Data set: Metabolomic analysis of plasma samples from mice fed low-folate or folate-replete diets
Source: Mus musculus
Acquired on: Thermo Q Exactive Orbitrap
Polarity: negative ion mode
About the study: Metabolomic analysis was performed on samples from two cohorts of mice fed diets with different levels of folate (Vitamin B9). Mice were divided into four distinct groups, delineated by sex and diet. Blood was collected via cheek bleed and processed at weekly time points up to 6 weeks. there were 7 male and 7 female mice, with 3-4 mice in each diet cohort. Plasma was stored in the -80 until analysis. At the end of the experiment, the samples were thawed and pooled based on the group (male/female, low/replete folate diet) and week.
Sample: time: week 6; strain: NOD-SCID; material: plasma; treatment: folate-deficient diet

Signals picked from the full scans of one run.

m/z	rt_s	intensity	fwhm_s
226.146	115	6.8e5	8
261.008	115	3.8e5	8
468.251	115	2.9e5	17
580.328	116	1.5e7	22
157.124	116	8.6e6	8
409.237	116	6.1e6	22
151.040	116	4.5e6	9
433.237	116	3.7e6	22
165.041	116	8.9e5	8
464.278	116	4.9e5	22
602.312	116	2.9e5	20
230.997	117	5.0e7	9
556.328	117	2.4e7	22
94.981	117	3.6e6	77
435.253	117	2.7e6	22
494.326	117	1.0e6	22
169.124	117	7.6e5	8
554.313	117	7.2e5	20
457.237	117	6.8e5	22
438.272	117	4.9e5	25
270.208	117	4.6e5	9
152.996	117	3.5e5	22
167.108	118	3.8e5	8
149.098	118	2.9e5	10
165.092	119	1.4e6	8
222.114	119	3.1e5	7
221.082	120	1.1e6	7
114.936	121	4.2e5	110
123.902	123	5.7e5	97
155.108	123	5.2e5	8
375.186	123	2.9e5	12
200.130	124	8.9e5	7
242.177	125	1.5e7	7
198.114	125	9.9e5	6
143.108	127	9.6e6	12
129.092	128	4.0e6	6
171.103	128	1.2e6	7
187.008	128	8.5e5	9
228.161	130	1.3e6	5
246.114	130	2.9e5	5
179.035	131	5.6e6	5
300.183	131	2.4e6	6
237.125	131	1.2e6	20
145.077	131	7.2e5	7
172.098	131	6.0e5	5
428.113	131	5.5e5	5
378.243	131	5.0e5	8
281.176	131	4.4e5	5
185.028	131	4.1e5	12
246.992	131	4.0e5	12
283.192	131	3.0e5	6
115.077	132	8.9e6	6
412.118	132	6.5e6	6
129.056	132	5.3e6	15
216.088	132	3.5e6	7
300.194	132	1.8e6	5
309.102	132	1.5e6	5
170.046	132	1.5e6	7
128.036	132	1.1e6	9
257.176	132	6.2e5	5
241.145	132	4.5e5	6
825.740	132	4.2e5	7
214.145	132	3.5e5	5
242.140	132	3.1e5	6
414.098	132	2.9e5	6
206.083	134	4.3e5	16
80.965	134	2.9e5	196
579.174	138	6.9e5	31
172.992	140	5.9e5	4
222.027	144	5.2e5	30
172.992	147	7.2e6	11
249.023	160	4.7e5	12
192.067	162	9.0e5	30
131.072	162	4.1e5	25
202.073	166	4.1e5	32
115.040	171	1.3e6	17
94.981	172	3.5e6	22
101.061	172	8.6e5	23
246.992	176	1.7e6	10
166.055	178	3.0e6	63
398.102	179	1.0e6	36
121.030	184	2.6e6	14
217.018	184	5.1e5	10
89.025	184	3.4e5	166
428.113	185	8.5e5	37
245.094	189	3.0e5	17
172.958	190	6.7e5	40
117.056	191	1.2e6	18
172.958	196	6.3e5	5
94.981	197	3.4e6	6
94.981	200	3.5e6	30
327.073	200	3.6e5	25
166.055	207	3.1e6	33
124.992	207	1.4e6	11
202.052	207	1.4e6	16
183.067	213	4.6e5	13
87.045	217	7.3e5	21
94.981	218	3.5e6	12
279.996	235	8.4e5	12
123.902	237	3.2e5	26
